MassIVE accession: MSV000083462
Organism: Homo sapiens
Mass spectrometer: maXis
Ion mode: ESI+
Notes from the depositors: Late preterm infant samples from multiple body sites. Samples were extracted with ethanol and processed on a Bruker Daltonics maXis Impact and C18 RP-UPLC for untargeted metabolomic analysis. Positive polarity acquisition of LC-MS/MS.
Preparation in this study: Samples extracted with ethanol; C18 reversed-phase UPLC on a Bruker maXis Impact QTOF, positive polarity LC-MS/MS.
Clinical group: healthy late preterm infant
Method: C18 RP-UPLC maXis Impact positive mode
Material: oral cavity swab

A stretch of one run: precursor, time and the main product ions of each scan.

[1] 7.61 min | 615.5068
133.0902 100
89.0633 52
177.1181 48
597.4786 23
183.2169 19
415.2681 19
221.1449 12
85.1046 11
598.4819 8
134.0923 7
315.3020 7
271.2707 6
615.5101 6
117.0950 6
127.1522 6
227.2446 4
178.1212 4
371.2418 4

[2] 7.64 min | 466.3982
89.0636 100
133.0901 67
85.1038 14
283.1809 10
177.1170 10
134.0944 7
71.0873 7
183.2153 7
239.1600 6
463.3203 6
90.0655 4
107.0749 4
87.0463 4
95.0902 4
149.0654 4
252.1730 4
463.2234 4
97.1057 4

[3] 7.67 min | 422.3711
180.9952 100
89.0629 74
133.0905 46
152.9995 44
162.9844 40
199.0064 22
85.1037 16
134.9860 15
195.1302 12
239.1554 12
255.0705 10
177.1178 10
151.1027 7
183.2159 6
134.0937 6
237.0647 6
119.0910 6
240.1605 5

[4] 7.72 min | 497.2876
497.2884 100
441.2233 15
89.0640 6
395.2190 6
133.0888 5
494.5778 3
495.3289 3
177.1177 2
479.4113 2
85.1049 2
293.1446 2
495.3690 2
367.2211 2
367.1422 2
161.1425 2
494.3322 2
442.2297 2
295.1579 1

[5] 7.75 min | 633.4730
633.4735 100
630.2606 16
631.2590 5
631.4363 5
261.1175 4
410.1409 3
409.1404 3
337.1139 3
262.1177 3
508.2197 3
630.4373 1
549.3206 1
629.2449 1
287.1009 1
411.1421 1
263.1246 1
138.0959 1
443.3660 1

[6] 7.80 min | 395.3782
145.1055 100
159.1222 89
395.3800 69
133.1043 50
147.1208 48
131.0894 46
199.1556 38
173.1386 30
117.0738 23
157.1064 22
161.1375 21
107.0897 19
81.0732 19
109.1044 18
97.1051 18
119.0878 16
95.0891 15
93.0724 14

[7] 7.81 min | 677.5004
677.5009 100
365.1466 53
337.1154 26
366.1497 8
338.1167 5
675.4627 2
361.2797 1

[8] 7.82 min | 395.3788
145.1056 100
159.1219 90
395.3759 83
147.1214 56
95.0888 55
133.1058 46
105.0727 29
131.0891 28
109.1037 28
157.1071 26
81.0723 26
213.1692 22
199.1538 22
119.0934 22
161.1365 20
146.1097 20
185.1377 18
85.1037 16

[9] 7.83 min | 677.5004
677.5015 100
365.1463 80
337.1146 37
366.1482 14
338.1168 7
675.4838 2
675.4334 2
367.1560 2

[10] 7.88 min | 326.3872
326.3880 100
186.2271 20
187.2303 3
184.2117 3
85.1034 1
105.0368 1
109.1056 1
215.0266 1

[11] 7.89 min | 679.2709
365.1457 100
677.4991 49
337.1140 49
366.1497 22
338.1167 10
367.1483 2

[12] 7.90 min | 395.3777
145.1054 100
159.1214 93
395.3792 86
147.1208 63
133.1047 53
95.0892 33
105.0736 32
109.1047 29
157.1055 29
173.1359 28
131.0889 28
81.0728 26
107.0891 24
161.1358 24
146.1083 20
199.1520 19
135.1208 19
123.1212 18

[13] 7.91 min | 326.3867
326.3873 100
186.2271 19
187.2303 2
184.2101 2
186.1981 1
97.1028 1

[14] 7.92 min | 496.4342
133.0901 100
89.0623 85
493.3620 63
494.5751 50
283.1824 34
177.1164 32
494.3566 32
337.1179 30
477.3499 30
439.2051 29
147.1195 24
85.1062 24
195.1332 21

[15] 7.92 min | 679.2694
365.1461 100
677.4995 66
337.1134 47
366.1487 25
338.1183 11
367.1518 3

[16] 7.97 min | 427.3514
427.3494 100
381.3260 15
311.3027 8
382.3364 5
135.1221 4
145.1078 4
95.0886 4
180.9969 3
136.1229 3
197.1385 3
411.3748 3
121.1049 3
171.1237 3
233.0358 3
273.2273 3

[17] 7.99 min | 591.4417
411.3734 100
589.4443 34
412.3758 32
413.3817 6
429.3873 4
591.4429 3

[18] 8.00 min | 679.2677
365.1463 100
677.4996 54
337.1138 47
366.1489 21
338.1187 9
367.1509 2

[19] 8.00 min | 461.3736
458.3666 100
459.3677 26
285.1943 14
425.3476 14
239.1878 12
211.1522 11
379.3439 9
147.1208 8
143.0899 7
157.1060 6
149.1361 6
215.1472 6
397.3575 6
225.1696 5
105.0748 5
197.1359 5
426.3487 5
159.1213 5

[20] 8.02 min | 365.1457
365.1461 100
243.1022 11
105.0368 4

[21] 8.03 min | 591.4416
411.3737 100
589.4434 51
412.3767 33
413.3759 6
429.3882 6
133.0908 5
337.1170 3
317.1864 3
165.0926 2

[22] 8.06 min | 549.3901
549.3909 100
546.4200 24
337.1121 16
547.3738 15
547.4213 11
233.0837 3
546.3398 2
163.0782 2
421.2272 2
115.0796 2
338.1176 2

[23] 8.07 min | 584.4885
133.0886 100
177.1163 66
89.0633 65
567.4628 19
371.2349 18
483.3737 14
395.2139 14
221.1425 13
134.0935 12
285.2873 12
581.3938 12
197.2336 11
189.1210 11
85.1059 9
117.0944 9
241.2570 8
267.1700 8
327.2053 8

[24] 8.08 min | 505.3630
505.3630 100
502.3939 50
503.3936 19
101.0621 2
337.1743 2
109.1036 2

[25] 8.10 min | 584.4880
133.0877 100
89.0631 60
177.1158 44
483.3786 34
371.2363 31
581.4189 18
567.4561 17
134.0937 16
395.2142 15
285.2876 15
337.1133 14
582.3627 14
197.2307 14
558.0294 14
267.1595 13
582.3245 13
568.4689 13
95.0880 13

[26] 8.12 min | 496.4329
441.2229 100
494.5760 70
365.2021 50
89.0638 49
133.0884 47
385.1546 39
177.1152 32
493.3408 29
393.1993 28
494.3458 19
411.3370 19
479.4022 15
366.2067 14
442.2385 14
195.1362 12
163.1549 11

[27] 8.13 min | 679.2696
365.1455 100
337.1137 50
366.1491 24
338.1168 12
677.4787 3
367.1508 3

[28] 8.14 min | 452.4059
449.3137 100
89.0624 50
450.3169 47
133.0894 45
417.3471 31
435.3628 17
239.1544 16
71.0873 15
121.1056 14
85.1072 14
151.1012 14
177.1188 14
421.3557 14
437.3525 13

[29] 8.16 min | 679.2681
365.1449 100
337.1125 51
366.1485 25
338.1155 10
367.1524 4
677.4813 2

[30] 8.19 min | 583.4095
583.4080 100
580.3989 3
581.4137 2
447.3044 2
389.2624 2
483.3781 2
337.1118 2
563.3865 2
277.0826 2
117.0923 2
227.1317 1
505.3488 1
175.1374 1
233.1835 1
267.1670 1
580.9062 1
484.3818 1
